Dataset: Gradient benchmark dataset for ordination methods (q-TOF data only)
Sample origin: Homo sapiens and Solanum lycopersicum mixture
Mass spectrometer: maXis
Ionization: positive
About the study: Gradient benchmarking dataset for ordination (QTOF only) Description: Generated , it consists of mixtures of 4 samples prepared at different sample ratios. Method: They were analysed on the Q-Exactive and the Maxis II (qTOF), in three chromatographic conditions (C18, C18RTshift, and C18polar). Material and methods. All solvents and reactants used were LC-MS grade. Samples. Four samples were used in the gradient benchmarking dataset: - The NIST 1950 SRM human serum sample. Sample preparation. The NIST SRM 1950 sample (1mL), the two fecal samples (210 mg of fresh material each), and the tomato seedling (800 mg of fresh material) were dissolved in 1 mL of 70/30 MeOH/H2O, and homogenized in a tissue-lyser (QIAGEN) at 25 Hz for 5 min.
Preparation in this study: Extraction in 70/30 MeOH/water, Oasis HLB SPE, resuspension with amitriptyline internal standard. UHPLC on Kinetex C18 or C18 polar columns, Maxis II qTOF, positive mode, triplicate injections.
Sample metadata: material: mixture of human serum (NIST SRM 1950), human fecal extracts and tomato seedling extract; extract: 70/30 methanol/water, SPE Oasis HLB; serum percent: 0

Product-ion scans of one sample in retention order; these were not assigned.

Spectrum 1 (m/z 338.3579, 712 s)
81.073 5
113.095 4
115.096 6
119.088 4
121.105 5
122.103 5
135.118 13
149.134 6
177.165 5
191.176 5
276.874 5
282.279 100
283.286 15
284.277 5
303.308 4
321.313 4

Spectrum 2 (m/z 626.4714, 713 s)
476.992 4
477.990 4
478.996 4
541.008 12
542.008 4
559.021 3
608.431 7
622.026 5
623.031 100
624.034 40

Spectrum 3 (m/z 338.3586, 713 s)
83.087 35
93.068 66
95.086 98
97.065 38
97.101 57
100.077 76
107.084 75
109.102 100
111.081 78
114.091 52
121.101 77
123.116 28
125.099 47
128.107 40
135.115 96
142.125 38
149.131 77
181.158 44
254.247 32
282.285 78
296.329 60
303.304 72

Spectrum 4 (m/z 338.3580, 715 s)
93.070 66
95.086 62
97.064 50
97.101 74
100.075 66
107.085 100
109.101 63
111.080 67
111.116 39
114.091 55
121.100 91
123.116 22
125.095 33
128.107 29
135.116 99
139.112 36
149.132 77
163.148 27
191.180 22
296.332 51
303.304 35
321.318 41

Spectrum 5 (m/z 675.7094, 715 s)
111.080 4
111.118 6
121.100 6
125.094 5
135.115 9
142.123 6
149.132 9
163.146 4
170.154 5
184.073 15
184.170 5
191.179 5
226.216 6
240.233 5
254.250 4
282.278 5
303.302 21
304.303 6
321.315 32
322.318 17
338.342 100
339.345 22

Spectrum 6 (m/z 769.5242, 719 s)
121.064 11
127.038 8
135.110 9
149.131 9
171.114 11
184.064 8
203.055 8
255.202 11
307.227 18
336.259 10
357.285 7
362.305 48
434.327 8
469.281 8
470.284 8
491.266 100
492.263 24
519.293 40
520.296 27
694.578 8
712.588 42
713.579 13

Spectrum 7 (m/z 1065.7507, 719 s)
126.055 4
138.056 12
144.066 6
168.063 21
186.075 35
204.087 100
205.094 11
252.268 13
264.267 95
265.275 20
282.247 4
282.277 16
366.139 6
490.491 6
502.492 19
503.511 5
520.506 84
521.397 4
521.518 36
522.520 4
682.557 14
683.576 7

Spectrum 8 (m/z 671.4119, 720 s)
286.029 18
287.030 4
288.022 7
308.295 100
309.299 23
318.055 18
319.059 4
346.085 11
364.093 12
366.092 3

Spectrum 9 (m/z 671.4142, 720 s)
286.029 17
288.021 4
308.295 100
309.298 21
318.052 20
320.051 5
346.085 9
364.092 7

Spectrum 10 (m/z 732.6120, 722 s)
135.116 7
149.133 5
158.081 9
161.133 5
184.072 6
201.161 5
203.141 4
211.147 7
215.179 13
225.165 4
229.160 9
229.197 5
252.160 7
257.190 4
304.194 4
321.257 16
322.260 4
339.270 37
340.272 8
414.302 100
415.305 33
416.308 5

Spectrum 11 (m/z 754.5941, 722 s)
124.941 6
184.073 100
301.828 6
342.274 16
344.300 15
447.288 6
454.297 20
455.308 7
644.539 6
679.529 19
736.529 14
751.554 9
752.521 10

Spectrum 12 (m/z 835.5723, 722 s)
99.081 6
123.122 7
184.072 7
238.252 13
239.236 10
263.242 7
313.276 12
336.237 7
337.272 7
339.290 18
393.201 7
398.324 7
421.157 7
575.339 6
575.434 8
575.503 100
576.506 34
577.509 13
674.526 11
776.534 8
818.448 7
833.647 6

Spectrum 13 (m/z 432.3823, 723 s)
135.079 4
151.074 37
152.081 10
163.076 3
163.111 3
164.084 24
165.088 4
176.082 4
177.092 7
189.092 13
190.091 3
191.107 100
192.110 12
203.110 3
205.121 8

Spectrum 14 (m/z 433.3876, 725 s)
135.080 5
151.075 53
152.082 12
163.113 3
164.083 25
165.092 6
173.097 4
176.081 3
177.092 8
189.091 15
189.128 3
190.097 4
191.107 100
192.110 15
203.109 3
205.123 11
295.301 6

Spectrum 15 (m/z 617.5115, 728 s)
247.934 14
274.938 9
290.928 12
309.948 17
317.205 14
331.956 25
335.215 43
336.216 11
337.243 15
339.250 32
351.956 24
352.941 13
393.983 26
413.980 17
415.973 12
455.990 21
457.983 16
475.995 33
477.992 42
540.011 100
558.020 34
615.451 17

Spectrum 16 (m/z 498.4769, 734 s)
196.206 26
208.207 100
209.208 15
226.218 17
462.441 4

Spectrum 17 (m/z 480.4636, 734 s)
77.035 6
95.087 5
108.047 5
196.205 31
208.206 100
209.209 23
226.218 15
283.237 6

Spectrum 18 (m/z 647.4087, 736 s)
111.078 4
119.088 4
150.134 4
161.133 6
215.177 5
255.242 4
282.232 5
282.280 100
283.280 15
288.040 14
290.019 4
316.071 4
318.065 4
330.135 4
334.091 23
357.278 9
508.504 18
509.507 9
615.360 10
645.414 4
645.505 5

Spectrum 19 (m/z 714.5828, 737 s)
233.229 5
245.222 7
250.256 8
262.254 100
263.259 22
264.266 8
272.261 7
280.265 16
504.467 3
516.475 9
517.479 4
518.495 3
534.490 9
535.497 3

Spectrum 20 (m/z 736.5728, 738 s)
106.076 10
121.106 16
184.071 10
252.265 8
264.268 45
265.256 14
282.276 54
283.286 13
300.285 33
319.304 13
340.244 8
422.653 9
536.479 12
536.508 15
537.513 20
554.513 100
555.522 46
556.506 10
557.528 15
572.528 22
573.523 14

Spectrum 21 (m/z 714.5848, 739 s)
233.226 4
245.228 4
250.253 11
262.253 100
263.256 20
272.259 5
280.265 10
516.477 9
517.487 3
518.485 3
534.490 7

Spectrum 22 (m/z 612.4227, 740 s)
119.089 4
182.049 100
183.052 7
184.048 7
194.050 11
196.066 29
250.111 20
251.109 4
502.316 4
544.331 26
545.317 6
545.344 8
556.332 20
557.344 10

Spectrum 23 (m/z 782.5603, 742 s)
151.076 4
184.074 100
185.071 3
210.223 12
211.226 3
228.233 9
238.253 13
239.257 6
250.041 3
256.263 5
266.283 16
267.290 3
286.070 10
308.200 4
323.143 3
331.262 4
452.238 16
454.243 4
480.273 13
508.308 7
509.335 3
780.547 3

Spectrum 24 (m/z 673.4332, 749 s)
142.123 3
184.082 3
208.062 4
288.045 5
308.295 100
309.299 21
316.076 4
318.067 6
334.087 11
336.079 4
641.373 14
643.368 6

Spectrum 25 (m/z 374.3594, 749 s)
79.043 23
86.096 27
109.065 27
110.109 28
112.077 100
166.123 64

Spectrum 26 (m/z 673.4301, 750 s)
141.128 4
145.102 5
163.147 6
165.086 4
184.081 6
200.165 5
201.163 4
208.057 4
273.186 4
283.239 4
299.210 4
308.294 100
309.249 5
309.298 25
310.297 4
334.085 17
355.264 14
357.275 7
377.175 6
494.492 10
641.357 5
642.383 6

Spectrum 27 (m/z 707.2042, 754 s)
95.086 37
135.117 30
142.938 25
167.059 23
184.074 100
185.073 20
199.116 21
223.070 26
225.060 33
261.219 28
285.010 25
299.060 24
300.065 23
301.055 29
355.067 40
356.071 61
357.068 67
358.066 23
361.024 48
375.081 20
595.487 56
596.466 33

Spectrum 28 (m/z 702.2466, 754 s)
167.057 25
184.074 42
223.064 41
224.069 17
225.046 40
281.048 14
285.009 35
287.018 10
299.062 97
300.066 21
301.059 10
303.021 11
355.071 100
356.073 34
357.072 35
359.029 58
360.030 33
361.028 14
371.105 26
372.104 18
373.084 12
429.091 24

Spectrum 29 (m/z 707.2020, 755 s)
184.074 50
223.064 54
224.065 31
225.040 20
225.063 33
226.043 18
285.007 45
287.011 28
299.063 65
300.066 33
301.063 56
355.072 74
356.073 90
357.069 100
358.067 41
359.030 41
360.026 31
361.027 55
362.030 24
373.098 21
431.079 18
595.475 29

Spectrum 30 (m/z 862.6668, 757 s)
252.269 9
256.262 3
264.269 100
265.271 15
282.280 11
502.500 9
520.508 32
521.511 13
844.617 7
845.609 3

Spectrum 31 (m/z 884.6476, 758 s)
109.101 5
135.090 5
204.167 5
229.187 5
323.271 10
330.199 5
341.289 12
342.284 7
357.281 17
365.128 6
494.327 100
495.325 21
881.585 5

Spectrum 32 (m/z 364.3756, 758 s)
95.087 100
154.121 67
160.116 53

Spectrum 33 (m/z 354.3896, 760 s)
95.080 7
102.091 7
158.133 6
158.158 6
172.169 14
258.857 7
284.294 100
285.297 12

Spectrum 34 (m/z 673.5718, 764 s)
109.100 4
145.102 10
147.115 5
149.131 5
199.149 5
215.179 8
227.143 11
227.182 4
245.154 21
246.157 5
255.175 5
259.165 5
265.253 7
309.258 54
310.260 13
319.243 8
337.253 41
338.256 11
355.263 100
356.266 29
357.273 8
373.274 6

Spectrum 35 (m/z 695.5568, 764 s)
145.102 23
259.214 10
284.819 10
291.228 11
309.261 13
319.225 17
323.255 26
326.302 22
327.291 15
337.249 10
355.251 11
395.255 48
515.487 10
552.540 100
553.538 50
554.542 23
634.409 10
693.512 14

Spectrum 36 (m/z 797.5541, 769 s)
109.099 11
165.103 10
168.068 9
184.075 11
185.082 12
261.227 9
325.237 9
364.327 14
386.297 12
433.231 23
434.235 12
476.271 14
519.293 100
520.297 37
521.292 19
538.518 30
539.523 18
629.480 23
630.471 16
794.595 10
795.519 11
795.561 24

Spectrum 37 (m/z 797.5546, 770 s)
91.040 4
184.054 3
203.054 7
261.224 6
264.147 3
264.271 4
273.222 4
335.255 8
339.277 4
415.209 3
433.229 8
497.305 4
519.217 5
519.291 100
520.303 15
538.519 11
539.520 6
629.480 4

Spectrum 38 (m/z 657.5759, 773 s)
107.085 5
147.117 7
149.131 6
161.131 6
163.148 4
175.147 4
181.121 6
195.139 8
201.165 12
215.180 9
229.196 4
243.212 4
247.170 7
247.244 6
249.185 6
261.185 17
263.200 4
265.253 11
283.262 5
357.279 100
358.281 27
359.280 5

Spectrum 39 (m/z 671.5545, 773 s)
147.117 7
149.132 16
159.118 11
161.132 10
201.161 9
215.179 10
227.142 9
233.228 8
245.150 10
263.236 11
282.281 9
299.255 21
309.258 53
310.260 21
310.311 26
311.311 9
337.253 39
338.258 9
355.263 100
356.264 18
654.547 7
655.541 8

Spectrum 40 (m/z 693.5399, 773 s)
93.076 23
109.095 24
218.083 24
242.252 28
282.280 21
284.287 22
321.242 100
322.244 22
357.273 25
376.168 20
395.258 60
435.275 21
552.541 70
553.553 29
570.388 23
691.445 29
691.527 32

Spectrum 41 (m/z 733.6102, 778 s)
107.085 6
149.127 5
150.135 5
165.093 6
175.142 6
181.125 8
184.073 14
191.172 5
195.138 12
201.168 5
203.181 6
209.153 11
215.181 16
217.195 7
243.218 5
247.168 9
261.179 6
357.278 100
358.283 25
359.296 12
455.302 5
552.536 8

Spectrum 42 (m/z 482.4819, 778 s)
91.053 4
121.097 4
135.115 4
196.195 4
208.205 57
209.207 7
224.240 7
226.221 6
228.232 4
236.239 24
237.242 7
242.246 4
252.270 8
253.267 4
254.252 6
256.271 4
264.268 100
265.274 31
282.277 22
446.433 4

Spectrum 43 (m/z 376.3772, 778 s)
81.065 38
86.096 100
112.073 54
278.247 43

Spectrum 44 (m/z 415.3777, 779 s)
119.084 11
123.081 9
135.077 8
145.100 7
150.068 6
151.075 100
152.079 11
161.057 7
165.092 11
177.091 40
177.124 6
178.098 5
178.166 7
191.107 14
205.123 20
219.119 8

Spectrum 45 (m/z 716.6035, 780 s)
252.270 26
264.267 100
265.270 22
272.253 7
282.277 4
305.178 3
339.261 4
414.307 4
506.493 6
518.493 15
519.497 6
520.514 4
536.498 7
537.500 5
698.570 4

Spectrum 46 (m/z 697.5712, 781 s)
135.096 6
161.141 6
179.180 6
226.954 6
252.269 10
264.269 25
265.264 11
321.240 49
322.241 29
323.259 100
324.263 21
339.277 8
397.219 7
397.272 80
398.276 20
414.299 7
417.259 11
677.524 9
694.488 10
695.369 7
695.524 60

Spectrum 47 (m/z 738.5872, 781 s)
131.075 36
165.090 100
185.079 45
455.301 37
735.475 40
735.529 39

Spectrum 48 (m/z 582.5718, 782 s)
95.083 6
117.064 4
122.113 4
165.134 4
252.272 14
264.267 100
265.273 27
282.280 23
283.288 5
393.956 5
528.510 6
558.008 7

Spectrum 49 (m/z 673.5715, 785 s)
107.084 12
121.102 9
135.099 8
141.126 15
147.116 11
149.129 11
163.146 11
193.120 8
201.163 8
221.156 15
227.183 8
245.231 11
263.239 16
275.199 14
299.256 66
300.266 17
339.270 15
355.264 9
357.279 100
358.282 31
373.233 9
670.539 8

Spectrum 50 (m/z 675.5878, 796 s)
135.116 6
147.116 5
149.132 6
161.132 5
163.147 6
175.147 4
195.139 5
201.164 5
207.139 4
215.180 7
221.154 5
247.170 9
247.242 6
261.186 8
265.252 9
275.200 6
283.263 5
311.274 7
321.257 7
339.268 13
357.279 100
358.282 24

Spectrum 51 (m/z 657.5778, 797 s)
95.082 6
133.097 10
163.147 7
191.177 6
195.137 12
201.161 6
203.139 6
209.152 14
215.180 21
229.197 12
243.169 8
243.208 17
247.236 14
257.222 6
261.180 6
265.255 13
275.203 16
321.256 7
323.263 11
357.281 100
358.277 19
359.257 21

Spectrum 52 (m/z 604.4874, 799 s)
93.068 6
123.116 9
124.006 18
133.104 5
149.133 8
165.088 8
211.201 7
239.197 9
252.271 26
253.217 23
267.138 7
270.244 9
334.243 100
335.247 21
336.233 7
348.252 13
349.255 6
352.250 19
353.255 6
586.449 25
587.455 8
604.487 6

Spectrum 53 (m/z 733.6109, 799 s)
135.115 11
149.132 13
161.131 6
163.149 11
175.150 8
181.121 7
189.163 9
195.136 18
215.183 7
221.154 9
235.168 6
243.210 6
249.185 6
261.187 6
263.201 8
275.198 7
323.267 7
339.271 8
357.279 100
358.282 23
359.295 38
360.300 11

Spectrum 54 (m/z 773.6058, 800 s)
108.083 12
125.097 7
152.057 9
191.177 9
235.168 9
295.219 9
357.280 29
358.286 20
359.263 8
359.287 13
361.293 7
415.279 100
416.244 14
416.286 26
417.290 10
433.297 7
606.424 18
607.416 9
771.440 12
771.529 15

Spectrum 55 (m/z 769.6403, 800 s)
109.102 4
135.116 5
164.150 4
195.003 5
195.141 4
205.199 4
215.180 8
223.169 4
237.190 5
249.187 4
263.202 4
323.274 4
339.270 13
340.274 3
341.293 4
357.281 100
358.240 4
358.283 21
359.298 18
360.298 5
415.286 10
715.576 8

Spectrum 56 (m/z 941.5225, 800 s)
415.279 6
773.566 100
774.573 47
775.507 4
775.581 15
895.480 7
896.477 4

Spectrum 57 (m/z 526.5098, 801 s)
224.237 35
225.241 4
236.238 100
237.241 19
254.248 10
255.256 3

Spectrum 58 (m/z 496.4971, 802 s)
86.062 3
121.100 4
224.240 7
236.236 100
237.243 20
242.246 4
254.249 21

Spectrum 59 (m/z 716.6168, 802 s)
135.114 10
149.132 16
159.117 6
163.146 9
177.129 7
181.121 5
187.148 6
195.135 7
213.164 6
215.183 6
227.180 5
243.209 5
280.192 5
323.273 49
324.277 10
341.284 72
342.288 10
357.279 37
358.288 6
359.298 17
416.316 100
417.317 28

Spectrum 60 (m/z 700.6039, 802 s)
252.269 10
264.269 100
265.272 16
282.280 12
283.281 4
520.508 9
682.558 4

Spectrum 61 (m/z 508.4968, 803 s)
110.100 4
142.925 3
184.888 3
224.236 27
225.242 5
236.238 100
237.241 24
254.247 16

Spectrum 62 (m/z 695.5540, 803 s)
119.071 5
123.078 3
190.898 3
264.268 10
319.247 4
321.242 100
322.244 22
323.243 5
357.274 3
397.294 4
414.293 4
520.492 3
553.519 4
567.430 3
635.495 4
693.519 3

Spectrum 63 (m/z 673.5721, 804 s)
141.127 26
147.121 9
149.134 11
161.129 8
165.126 7
175.149 9
189.166 8
201.164 11
215.178 13
245.233 14
247.169 10
253.252 8
261.186 13
263.236 8
281.250 16
299.258 83
300.259 13
311.269 7
339.269 18
340.277 8
357.279 100
358.282 29
